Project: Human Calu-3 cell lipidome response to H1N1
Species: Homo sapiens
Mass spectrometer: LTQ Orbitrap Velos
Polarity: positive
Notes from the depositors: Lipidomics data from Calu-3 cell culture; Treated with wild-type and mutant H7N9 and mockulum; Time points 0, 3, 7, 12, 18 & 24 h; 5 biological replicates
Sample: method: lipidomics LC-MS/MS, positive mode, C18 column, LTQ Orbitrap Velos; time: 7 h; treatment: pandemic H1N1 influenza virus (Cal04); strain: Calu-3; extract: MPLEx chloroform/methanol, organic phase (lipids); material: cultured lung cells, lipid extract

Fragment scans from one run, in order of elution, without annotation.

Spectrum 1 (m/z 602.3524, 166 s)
414.2535 27
481.1157 12
513.3575 13
530.5897 15
554.1465 16
558.6316 24
570.3542 17
575.1437 13
584.4315 100
597.5419 32

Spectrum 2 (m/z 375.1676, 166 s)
263.0434 100
319.1051 92
375.1672 22

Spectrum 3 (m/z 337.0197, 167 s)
83.0362 43
141.0972 42
159.1077 42
163.0066 100
175.0165 39
227.0720 33
238.9702 56
263.2104 19
307.1054 29
318.3283 48

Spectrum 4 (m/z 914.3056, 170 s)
629.5668 14
747.2607 14
845.8103 37
870.6516 18
878.5653 26
895.5607 23
896.6080 100
897.4744 24
904.7992 30
905.7916 20

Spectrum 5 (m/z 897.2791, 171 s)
336.9946 12
393.0473 98
449.1446 100
680.9479 5
832.2307 5
841.1599 7
861.5104 5
862.4370 4
878.8999 8
879.7037 28

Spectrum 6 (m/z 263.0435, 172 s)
165.2019 26
173.1104 9
187.0219 9
193.1706 11
207.0937 15
226.9571 18
231.1324 15
235.0091 20
245.2227 100
247.7341 10

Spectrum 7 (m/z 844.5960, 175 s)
547.5769 4
659.6666 100
660.7164 4
713.3418 4
786.7307 5
794.7573 4
809.5608 4
826.6178 10
827.5206 5
835.4910 15

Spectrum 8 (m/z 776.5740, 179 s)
184.0297 11
340.3217 6
552.7417 6
586.4891 6
591.6008 100
645.5506 7
744.9591 5
758.5929 46
759.5411 8
770.1351 13

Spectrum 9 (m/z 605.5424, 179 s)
95.0844 41
97.1001 21
109.0999 29
111.1155 13
121.0997 17
123.1154 16
135.1151 16
247.2388 9
265.2493 19
605.5421 100

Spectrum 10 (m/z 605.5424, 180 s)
247.2426 23
265.2539 100
267.2783 43
321.2482 24
531.7142 34
559.3896 21
570.4276 24
587.4357 64
588.3932 83
599.0640 38

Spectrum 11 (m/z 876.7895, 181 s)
95.0844 16
97.1001 8
109.0998 11
121.0996 7
123.1152 6
135.1151 8
239.2331 7
265.2493 17
577.5109 100
603.5261 47

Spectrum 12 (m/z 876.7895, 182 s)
549.5829 4
575.5891 5
576.6201 3
577.5709 100
579.2643 4
603.6373 41
605.5309 5
631.6436 1
691.5483 2
859.8292 20

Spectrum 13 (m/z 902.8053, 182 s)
95.0845 11
97.1000 5
109.0999 8
121.0996 8
135.1152 7
247.2393 5
265.2491 19
603.5263 100
605.5368 5
629.5436 5

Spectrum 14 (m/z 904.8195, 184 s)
95.0844 19
97.1001 11
109.0998 12
184.0710 9
265.2497 18
577.5104 40
603.5256 33
604.5314 13
605.5414 100
631.5568 31

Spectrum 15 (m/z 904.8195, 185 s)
549.5304 3
577.5397 43
579.6617 3
603.6357 43
604.6571 14
605.5745 100
606.5565 3
631.7113 29
886.6416 3
887.8365 29

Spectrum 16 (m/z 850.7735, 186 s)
549.4030 8
550.5524 6
551.5350 58
577.5422 100
579.7471 4
605.6338 5
759.8057 3
832.1860 7
833.6265 14
846.5436 3

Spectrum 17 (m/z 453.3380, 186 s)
114.0900 20
209.1618 10
226.1879 5
228.1565 8
322.2446 24
339.2714 3
340.2550 7
341.2388 3
435.3271 92
453.3376 100

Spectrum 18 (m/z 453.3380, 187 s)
321.2130 3
322.3151 11
365.2611 3
371.2350 4
393.2859 5
397.1355 3
435.3677 100
436.7150 8
444.3193 32
444.9821 16

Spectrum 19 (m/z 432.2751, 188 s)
98.9832 2
104.9911 74
186.9929 100
268.9947 11

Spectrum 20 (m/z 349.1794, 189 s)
170.0571 38
192.0846 41
201.1173 35
209.8067 52
220.1194 35
235.2955 42
262.9182 28
267.0998 100
278.0900 33
297.7641 48

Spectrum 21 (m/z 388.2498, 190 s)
101.9215 4
104.9915 6
106.8789 4
133.0843 100
140.0664 4
152.0145 4
160.0329 6
177.1098 19
335.9744 4
349.1774 6

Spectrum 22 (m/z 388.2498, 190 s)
225.0042 16
241.0636 6
268.9604 77
305.9599 9
307.1807 16
323.1046 12
327.1934 7
329.8543 7
371.1813 100
388.2485 31

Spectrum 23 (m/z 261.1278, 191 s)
59.8942 46
128.9698 45
140.0904 39
183.8473 31
198.9221 61
200.9398 68
220.0547 100
225.9567 35
228.1580 78
238.2873 62

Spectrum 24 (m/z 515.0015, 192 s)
104.9911 35
186.9928 100
268.9948 51

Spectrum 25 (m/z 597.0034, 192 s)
104.9911 33
186.9929 100
268.9948 88

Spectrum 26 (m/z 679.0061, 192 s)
104.9911 11
186.9930 42
268.9950 100
350.9975 2

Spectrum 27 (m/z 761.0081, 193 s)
104.9911 36
186.9929 100
268.9948 76

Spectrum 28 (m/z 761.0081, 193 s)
433.0139 6
515.0105 14
596.9844 100
678.9971 40
717.1339 3

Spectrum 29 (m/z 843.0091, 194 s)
515.0797 25
597.0731 8
677.8302 2
679.0360 100
680.2727 2
755.6598 2
760.5276 2
761.1433 41
813.2206 3
828.4504 2

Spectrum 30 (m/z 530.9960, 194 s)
104.9911 16
120.9646 2
128.9521 2
144.9829 24
186.9929 31
202.9664 5
226.9847 100
241.0006 2
268.9947 22
308.9877 2

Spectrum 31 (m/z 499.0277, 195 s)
104.9912 50
128.9520 5
171.0195 18
186.9930 100
238.9413 2
253.0216 19
268.9951 44

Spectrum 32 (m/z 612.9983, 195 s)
104.9910 12
128.9518 7
144.9829 7
186.9925 33
211.0193 6
226.9846 100
231.0398 16
268.9940 43
284.9729 6
355.0695 12

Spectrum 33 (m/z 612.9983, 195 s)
355.0494 11
448.8123 18
484.1578 50
531.0335 51
554.9677 25
568.9145 100
571.4837 4
582.9606 5
595.1760 12
602.1960 3

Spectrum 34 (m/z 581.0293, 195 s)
104.9911 67
128.9519 22
152.0821 2
171.0194 10
186.9926 100
252.9398 3
253.0215 5
268.9947 27
432.9879 3
565.9800 2

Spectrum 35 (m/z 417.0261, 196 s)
104.9911 100
128.9518 9
171.0193 18
186.9929 100
221.0153 3
238.9388 2
253.0255 4
268.9933 9
280.0897 10
349.4156 2

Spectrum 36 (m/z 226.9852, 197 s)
104.9910 17
144.9829 100
167.0792 2
186.9093 8
191.1831 2
194.1124 8
195.0596 3
195.0962 10
195.1153 6
209.1119 7

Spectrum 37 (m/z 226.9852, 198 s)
62.9657 6
135.0569 1
144.9149 100
169.0848 1
181.1597 1
191.1457 2
194.0739 6
195.0211 21
208.1725 2
209.0504 32

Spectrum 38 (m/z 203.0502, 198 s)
129.0992 100
142.9413 22
143.9715 21
150.0836 14
156.9492 11
159.1792 5
161.8861 18
171.0701 13
184.9790 14
186.1046 12

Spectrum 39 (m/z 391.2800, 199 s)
71.0540 6
113.0604 26
148.9208 89
166.9364 19
226.9626 8
260.9686 27
279.0807 100
308.9319 4
332.9806 3
346.9161 11

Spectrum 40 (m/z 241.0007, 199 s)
95.0846 17
104.9912 100
109.0991 21
111.1157 16
121.1002 24
164.0166 12
181.0240 19
205.1925 18
209.0754 35
223.1664 21

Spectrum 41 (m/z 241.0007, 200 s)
77.0356 9
135.0418 7
144.9951 11
158.9771 100
181.0985 8
185.2054 6
205.1611 29
209.0113 18
223.1129 94
226.9124 59

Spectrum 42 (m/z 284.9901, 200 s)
173.0749 7
202.8626 100
225.0987 9
226.9828 11
229.0782 8
239.1599 22
240.8844 84
249.2099 15
253.1764 36
267.2012 63

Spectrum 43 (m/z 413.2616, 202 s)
129.0662 46
255.1541 68
269.2540 90
273.2339 25
287.2155 41
301.1117 100
302.2284 17
369.0473 30
396.1899 15
405.2393 15

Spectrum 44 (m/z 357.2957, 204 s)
115.0375 100
128.9519 28
144.9259 10
164.9196 11
243.0929 12
268.9937 13
285.0071 25
286.0062 22
287.0029 86
288.0049 14

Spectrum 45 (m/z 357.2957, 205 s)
113.0720 8
115.0290 30
132.9393 20
227.1115 15
245.1233 100
313.1478 4
338.6559 5
339.3809 6
340.1245 7
348.7119 4

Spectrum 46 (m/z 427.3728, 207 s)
97.0271 2
101.0585 17
111.0427 44
128.9516 3
129.0530 36
136.0600 100
147.0631 5
269.2076 7
298.0482 6
348.0659 22

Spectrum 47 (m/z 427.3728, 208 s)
111.0382 3
129.0999 11
136.0148 10
269.1612 100
287.2401 19
298.1204 13
315.2173 2
348.1895 6
409.0551 2
410.1220 2

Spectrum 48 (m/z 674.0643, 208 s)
162.9904 26
192.9641 47
219.9747 49
222.9328 38
249.0134 27
251.0293 28
266.9873 30
277.0081 100
295.0182 23
323.0139 95

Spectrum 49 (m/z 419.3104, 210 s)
127.0931 57
148.9945 17
275.0401 100
293.1967 62
355.9165 5
357.0071 6
360.0990 8
361.2619 6
400.9539 16
402.0365 11

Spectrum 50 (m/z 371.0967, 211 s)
101.0584 3
111.0428 7
129.0529 7
133.0843 3
149.0430 3
266.9954 11
268.9738 3
281.0478 2
285.0059 74
355.0651 100

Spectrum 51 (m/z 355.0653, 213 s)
164.9264 4
177.0306 4
207.9693 1
214.0032 2
235.0174 2
266.9954 16
268.9744 4
285.0059 100
339.0341 3
355.0652 97

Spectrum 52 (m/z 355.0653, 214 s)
199.0691 8
257.1244 15
266.9254 100
267.8537 26
279.2597 8
284.9786 11
295.8683 24
310.9665 10
336.9765 41
338.1061 13

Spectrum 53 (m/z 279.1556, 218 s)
148.9931 21
167.1257 19
193.0427 4
205.0092 100
219.0833 5
223.1303 11
233.2137 14
243.1124 6
251.1893 7
261.2292 32

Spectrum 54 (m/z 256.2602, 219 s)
169.1031 6
196.0323 17
197.0276 6
211.1817 6
220.1446 8
224.1447 56
225.0281 8
238.1445 100
239.1948 73
240.1855 8

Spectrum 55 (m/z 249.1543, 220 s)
136.0715 100
188.1594 3
190.1836 3
249.1543 61

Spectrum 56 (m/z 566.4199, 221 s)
114.0899 2
209.1619 5
228.1564 2
322.2445 7
339.2720 1
341.2388 2
435.3271 12
453.3375 5
548.4098 59
566.4197 100

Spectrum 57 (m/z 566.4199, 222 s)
322.1855 4
323.3242 1
435.3116 19
436.3127 3
453.3322 3
467.3257 1
548.4360 100
549.3833 35
557.6721 2

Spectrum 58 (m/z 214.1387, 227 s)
133.0768 7
140.0851 6
143.0288 6
154.0551 14
158.0616 72
168.1454 18
169.0599 11
182.1384 32
196.2307 100
197.0928 24

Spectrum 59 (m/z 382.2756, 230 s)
100.1109 100
128.9520 5
133.0835 3
156.9470 2
191.0376 21
192.0221 2
214.0030 11
283.1697 2
359.9036 4
366.0138 2

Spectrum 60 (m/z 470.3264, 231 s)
100.1108 100
128.9518 29
182.0245 87
191.0385 14
192.0995 26
210.0464 15
214.0031 12
222.0914 42
238.0860 71
395.1220 13

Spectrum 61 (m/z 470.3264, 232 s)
277.1172 17
285.0380 32
323.0998 61
341.0557 69
371.2753 100
395.2095 20
410.0526 17
452.1271 43
453.1744 44
461.2968 15

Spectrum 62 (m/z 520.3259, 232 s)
128.9519 12
131.0685 7
133.0842 100
177.1092 19
210.0465 5
227.9216 9
229.9189 7
407.7741 4
459.5278 4
459.8894 4

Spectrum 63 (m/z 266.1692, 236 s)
165.1544 8
204.1108 10
207.0573 24
220.1690 19
221.9094 8
224.8256 50
231.1386 8
237.9825 20
248.1123 100
249.0226 53

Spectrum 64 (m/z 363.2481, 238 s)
99.1028 30
149.0748 15
210.1819 5
247.0628 100
265.1487 17
281.0331 4
305.1978 2
319.0967 3
345.1417 16
346.0883 2

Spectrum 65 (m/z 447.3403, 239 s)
114.0899 56
138.9910 18
149.0215 19
179.0329 16
316.8542 19
318.8522 60
356.8950 12
358.8941 38
407.7835 100
417.7781 20

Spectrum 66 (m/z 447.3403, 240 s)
141.0510 54
228.1733 17
289.1357 100
307.2711 34
397.0331 38
429.1728 52
430.2724 28
431.1218 92
438.6934 93
439.4026 21

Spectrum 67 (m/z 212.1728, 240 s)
98.9742 17
113.0695 56
120.9806 12
122.9788 11
138.9908 40
140.9889 37
142.0956 100
171.8680 11
189.8784 17
212.1732 51

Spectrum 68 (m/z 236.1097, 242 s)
138.1260 100
159.0631 26
171.8682 17
189.8783 29
194.8837 11
199.8736 8
212.8942 71
218.1512 2
222.8896 16
227.9222 8

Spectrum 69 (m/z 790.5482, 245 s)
307.2673 6
603.5924 5
605.6581 100
631.9766 7
670.1036 12
703.7095 6
728.1455 13
756.6626 7
758.0615 6
772.3754 8

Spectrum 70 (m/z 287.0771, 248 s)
176.9872 100
187.0068 8
227.1707 10
243.1861 10
244.1035 6
255.0718 36
257.1697 6
259.0779 5
269.1560 30
270.1764 15

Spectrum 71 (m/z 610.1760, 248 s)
149.0427 56
221.0812 64
239.0913 22
281.0472 40
285.0057 100
299.0575 45
344.9712 22
355.0653 99
400.9788 32
418.9883 15

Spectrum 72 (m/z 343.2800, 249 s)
138.9909 10
227.9235 8
229.9204 28
231.9169 14
240.2290 31
255.1179 18
280.8076 11
316.8539 31
320.8500 100
330.8458 23

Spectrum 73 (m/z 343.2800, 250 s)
118.9727 30
231.1619 98
240.1356 92
243.0730 56
255.1272 54
259.1766 23
283.0526 40
285.1819 58
325.1264 100
326.1564 64

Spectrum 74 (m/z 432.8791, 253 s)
208.9731 8
210.9051 10
318.9915 8
320.9094 100
322.8967 82
348.0294 3
397.1270 2
414.2258 2
415.3068 11
416.3116 9

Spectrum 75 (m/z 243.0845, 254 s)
127.0902 18
154.9793 22
161.0768 16
169.1198 22
172.8642 16
184.0668 18
198.1324 20
199.1172 47
225.0963 100
226.1074 95

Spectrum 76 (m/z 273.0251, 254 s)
112.9985 2
127.0139 5
147.0187 4
161.0342 30
165.0289 2
175.0495 2
179.0445 10
183.0992 2
193.0599 5
273.0254 100

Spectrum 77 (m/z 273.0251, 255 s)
129.0349 7
147.1420 8
160.9925 100
179.0080 13
183.1172 6
201.0585 33
241.0902 17
242.9954 9
255.1664 69
256.0818 9

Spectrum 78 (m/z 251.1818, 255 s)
117.0896 8
138.9911 9
153.0682 6
209.9118 5
223.9736 5
227.9222 100
233.0336 5
233.1878 4
237.9176 25
241.9843 13

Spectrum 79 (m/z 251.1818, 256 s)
117.0431 76
135.1327 15
137.1624 3
175.0807 100
179.1743 3
193.2050 14
205.1066 5
209.2119 3
233.1393 59
234.2490 4

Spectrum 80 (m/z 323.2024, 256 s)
98.9832 11
113.0582 64
117.0888 6
131.0685 100
189.1089 14
225.0020 22
253.0294 12
276.8119 70
286.8067 22
299.8271 13

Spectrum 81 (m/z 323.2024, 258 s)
113.0358 25
130.9957 53
189.1158 93
207.1278 29
210.9414 18
247.1660 100
253.0195 13
265.0837 45
305.0867 85
306.0727 18

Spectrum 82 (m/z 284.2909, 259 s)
185.0952 6
200.1504 12
214.2605 10
224.9458 24
239.1159 20
239.9617 6
242.0739 13
252.1295 17
266.1444 100
267.2111 34

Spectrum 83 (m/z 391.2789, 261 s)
71.0769 6
113.1214 26
148.9195 80
166.9673 17
260.2411 3
261.0693 21
279.0909 100
359.1397 2
373.1361 7
374.0667 2

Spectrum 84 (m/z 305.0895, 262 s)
179.0425 5
185.0022 4
195.0392 5
245.0217 28
247.0315 9
259.2793 5
261.2350 4
272.9793 100
275.0836 4
287.0349 16

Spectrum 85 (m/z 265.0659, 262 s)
95.0846 8
122.0695 15
188.9796 32
204.9995 16
207.1195 7
222.9733 100
223.0097 23
223.9749 69
247.1100 7
265.0658 90

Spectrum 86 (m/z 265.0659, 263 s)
149.0387 10
163.0236 8
167.0504 9
189.1349 9
205.2020 8
206.0690 42
219.1894 16
229.2505 8
233.1354 9
247.1858 100

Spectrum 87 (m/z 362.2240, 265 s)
128.9510 32
271.9611 26
274.0351 50
320.8482 35
321.8539 27
322.8481 100
332.8396 22
334.0160 24
338.9599 58
362.2202 81

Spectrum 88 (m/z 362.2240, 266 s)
172.1413 69
249.2026 18
250.0417 22
300.0381 15
302.2601 18
303.0412 23
318.8690 22
320.9710 27
344.2813 100
345.1422 39

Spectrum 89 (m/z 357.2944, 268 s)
115.0374 20
227.9217 13
237.9167 3
267.9640 33
276.8124 3
287.0028 4
298.8424 3
316.8538 100
317.8555 4
326.8490 24

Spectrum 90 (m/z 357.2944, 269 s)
113.1080 6
115.0366 36
133.0531 21
227.0796 24
245.1011 100
257.0679 9
297.0269 3
299.1966 6
339.1582 18
340.2067 14

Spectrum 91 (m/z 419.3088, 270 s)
127.0526 49
148.9658 17
275.0629 100
293.1973 43
340.0224 5
373.2997 4
384.3776 5
391.9167 5
401.3356 14
402.2362 16

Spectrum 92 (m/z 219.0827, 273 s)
121.0993 28
135.1152 20
140.9985 88
149.1305 17
159.0889 14
160.0734 62
179.0034 31
196.8790 13
201.1230 18
202.0833 100

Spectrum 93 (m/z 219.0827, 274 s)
98.9736 2
111.1041 4
145.1885 15
156.0721 3
160.8929 2
177.1322 6
178.0684 12
191.1723 3
201.2038 18
202.1242 100

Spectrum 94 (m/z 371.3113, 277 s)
101.0585 36
111.0427 93
129.0528 100
138.9906 9
147.0630 29
195.0331 16
268.2609 13
285.0052 26
355.0652 29
361.9557 12

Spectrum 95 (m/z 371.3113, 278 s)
111.0093 2
129.0405 18
147.0843 19
241.1946 23
259.1409 100
268.2202 2
327.0670 2
353.1848 9
354.1740 7
355.0339 38

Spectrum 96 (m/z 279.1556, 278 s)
95.0849 25
120.9660 14
121.0994 19
129.9636 14
149.0215 100
166.1197 42
221.8775 13
233.2064 16
255.9102 30
261.2164 27

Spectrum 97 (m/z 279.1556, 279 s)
149.0658 19
166.1357 9
167.0654 11
205.0448 100
219.1459 13
237.1394 5
238.0870 5
243.2149 5
247.1419 3
261.1556 36

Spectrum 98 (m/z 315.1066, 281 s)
117.0386 36
187.1077 19
227.2495 16
239.1052 16
255.0818 17
258.0048 16
269.1143 27
280.3384 22
297.1484 100
298.0668 17

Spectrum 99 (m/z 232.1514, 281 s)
107.0689 96
109.0035 7
156.1360 55
161.0490 6
170.1150 100
173.0960 7
173.1021 6
174.1252 24
200.1035 6
214.1765 27

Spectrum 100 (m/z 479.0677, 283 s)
291.0757 16
394.0319 28
419.0217 53
435.2086 17
460.5480 26
461.1646 100
462.2948 33
470.3018 26
477.1100 19
479.0619 53
